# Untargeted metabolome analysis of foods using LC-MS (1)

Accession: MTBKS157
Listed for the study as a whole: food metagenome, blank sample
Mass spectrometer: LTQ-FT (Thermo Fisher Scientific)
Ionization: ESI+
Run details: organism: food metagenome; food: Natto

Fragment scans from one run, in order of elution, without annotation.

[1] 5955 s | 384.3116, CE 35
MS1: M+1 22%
119.933 Th, 349
265.263 Th, 62
338.290 Th, 123
366.309 Th, 1000

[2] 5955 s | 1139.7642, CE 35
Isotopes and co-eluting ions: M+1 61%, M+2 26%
372.263 Th, 712
396.040 Th, 414
859.473 Th, 232
976.752 Th, 404
1021.552 Th, 538
1120.858 Th, 1000
1121.807 Th, 785

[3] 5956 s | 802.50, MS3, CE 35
391.388 Th, 39
407.091 Th, 73
479.301 Th, 674
608.585 Th, 54
641.745 Th, 60
686.815 Th, 48
704.589 Th, 144
714.768 Th, 111
730.667 Th, 1000
758.379 Th, 54

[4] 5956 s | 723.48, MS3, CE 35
187.119 Th, 73
364.436 Th, 78
431.146 Th, 82
479.378 Th, 1000
592.300 Th, 288
610.329 Th, 632
657.990 Th, 91
688.583 Th, 44
706.586 Th, 178

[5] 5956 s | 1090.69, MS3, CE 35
396.558 Th, 214
482.946 Th, 541
483.555 Th, 390
554.647 Th, 250
578.449 Th, 301
677.299 Th, 500
721.526 Th, 367
740.085 Th, 212
892.725 Th, 300
1072.796 Th, 1000

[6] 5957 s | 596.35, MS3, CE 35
352.284 Th, 35
370.228 Th, 149
465.041 Th, 39
483.252 Th, 1000

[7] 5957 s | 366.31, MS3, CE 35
265.301 Th, 99
320.322 Th, 1000
338.377 Th, 573
348.365 Th, 274

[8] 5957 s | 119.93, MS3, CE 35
66.298 Th, 31
73.928 Th, 500
101.947 Th, 1000

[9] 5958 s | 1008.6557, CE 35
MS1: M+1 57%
441.363 Th, 90
554.415 Th, 83
568.252 Th, 121
667.563 Th, 186
685.477 Th, 1000
780.567 Th, 98
849.407 Th, 115
877.533 Th, 216
895.441 Th, 171
990.552 Th, 491

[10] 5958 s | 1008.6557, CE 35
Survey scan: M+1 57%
441.320 Th, 100
568.318 Th, 137
667.424 Th, 171
685.436 Th, 1000
686.433 Th, 244
849.460 Th, 116
877.484 Th, 209
895.600 Th, 170
990.549 Th, 489
991.666 Th, 240

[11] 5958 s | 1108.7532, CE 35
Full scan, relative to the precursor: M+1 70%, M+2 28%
441.352 Th, 216
483.263 Th, 253
596.352 Th, 543
667.433 Th, 140
677.398 Th, 129
695.411 Th, 502
739.472 Th, 229
792.314 Th, 153
923.515 Th, 268
1090.754 Th, 1000

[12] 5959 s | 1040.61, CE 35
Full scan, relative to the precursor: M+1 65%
572.325 Th, 123
685.496 Th, 93
703.471 Th, 1000
796.288 Th, 101
812.457 Th, 184
881.334 Th, 132
909.402 Th, 252
927.611 Th, 123
1021.718 Th, 180
1022.610 Th, 549

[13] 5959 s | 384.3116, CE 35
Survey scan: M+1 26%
119.918 Th, 284
265.278 Th, 47
338.272 Th, 115
366.308 Th, 1000

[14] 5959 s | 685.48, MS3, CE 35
395.262 Th, 172
423.184 Th, 263
441.357 Th, 1000
455.200 Th, 308
459.279 Th, 187
508.147 Th, 210
526.415 Th, 180
536.322 Th, 288
554.362 Th, 688
667.479 Th, 368

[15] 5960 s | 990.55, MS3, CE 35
532.211 Th, 415
631.272 Th, 402
667.431 Th, 1000
746.458 Th, 373
762.535 Th, 399
831.367 Th, 296
859.356 Th, 380
877.469 Th, 392
962.173 Th, 174
972.712 Th, 664

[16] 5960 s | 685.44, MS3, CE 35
342.186 Th, 124
395.350 Th, 146
423.051 Th, 230
441.232 Th, 1000
455.234 Th, 210
508.185 Th, 220
526.439 Th, 127
536.343 Th, 223
554.406 Th, 593
667.436 Th, 287

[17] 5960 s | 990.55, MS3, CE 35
418.924 Th, 314
550.467 Th, 284
568.315 Th, 552
631.452 Th, 307
649.491 Th, 488
667.467 Th, 1000
831.433 Th, 292
859.511 Th, 318
877.565 Th, 431
972.607 Th, 360

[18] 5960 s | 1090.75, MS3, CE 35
483.187 Th, 244
578.330 Th, 1000
596.363 Th, 328
667.793 Th, 248
677.477 Th, 285
721.531 Th, 839
739.574 Th, 305
764.310 Th, 320
792.177 Th, 604
1072.717 Th, 852

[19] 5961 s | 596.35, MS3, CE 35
352.225 Th, 46
370.180 Th, 195
483.216 Th, 1000

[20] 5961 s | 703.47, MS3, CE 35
244.964 Th, 257
344.305 Th, 152
440.589 Th, 251
441.262 Th, 337
459.294 Th, 1000
473.250 Th, 262
527.236 Th, 110
554.304 Th, 415
572.346 Th, 651
685.496 Th, 275

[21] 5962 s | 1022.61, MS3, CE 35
564.308 Th, 340
663.119 Th, 1000
685.487 Th, 783
778.433 Th, 414
794.536 Th, 418
863.375 Th, 330
881.250 Th, 475
891.424 Th, 374
1004.340 Th, 367
1004.959 Th, 392

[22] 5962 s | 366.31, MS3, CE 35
247.244 Th, 49
263.349 Th, 35
265.199 Th, 146
320.332 Th, 1000
322.179 Th, 47
338.369 Th, 512
348.305 Th, 134

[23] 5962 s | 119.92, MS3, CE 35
73.896 Th, 773
101.999 Th, 1000

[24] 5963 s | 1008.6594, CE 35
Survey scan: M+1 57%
554.315 Th, 75
568.330 Th, 110
649.405 Th, 79
667.474 Th, 192
685.505 Th, 1000
780.497 Th, 89
849.594 Th, 126
877.446 Th, 184
895.498 Th, 191
990.539 Th, 529

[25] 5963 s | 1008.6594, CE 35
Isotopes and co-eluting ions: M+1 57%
568.319 Th, 150
667.328 Th, 215
685.413 Th, 1000
686.559 Th, 266
780.371 Th, 84
849.478 Th, 110
877.480 Th, 202
895.434 Th, 230
990.576 Th, 432
991.647 Th, 266

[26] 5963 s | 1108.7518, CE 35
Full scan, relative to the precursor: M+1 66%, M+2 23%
370.172 Th, 141
441.279 Th, 220
483.175 Th, 405
596.319 Th, 622
667.397 Th, 237
695.482 Th, 508
739.487 Th, 287
792.427 Th, 179
923.627 Th, 303
1090.682 Th, 1000

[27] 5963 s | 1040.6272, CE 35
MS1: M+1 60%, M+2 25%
459.314 Th, 118
600.270 Th, 116
699.346 Th, 111
703.395 Th, 1000
812.488 Th, 96
881.400 Th, 124
909.414 Th, 224
927.488 Th, 182
1021.843 Th, 124
1022.606 Th, 459

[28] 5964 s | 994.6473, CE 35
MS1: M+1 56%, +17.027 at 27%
441.279 Th, 127
653.353 Th, 148
657.422 Th, 140
667.418 Th, 146
671.492 Th, 1000
685.538 Th, 189
835.428 Th, 136
863.502 Th, 184
895.569 Th, 162
976.588 Th, 648

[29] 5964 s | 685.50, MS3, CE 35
395.351 Th, 262
423.156 Th, 220
441.355 Th, 1000
455.227 Th, 249
459.237 Th, 167
508.193 Th, 318
536.282 Th, 298
554.380 Th, 725
568.465 Th, 141
667.466 Th, 312

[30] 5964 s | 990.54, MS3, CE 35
631.494 Th, 777
648.384 Th, 168
667.432 Th, 1000
746.551 Th, 309
762.551 Th, 707
831.528 Th, 503
859.440 Th, 695
877.558 Th, 609
944.296 Th, 153
972.659 Th, 582
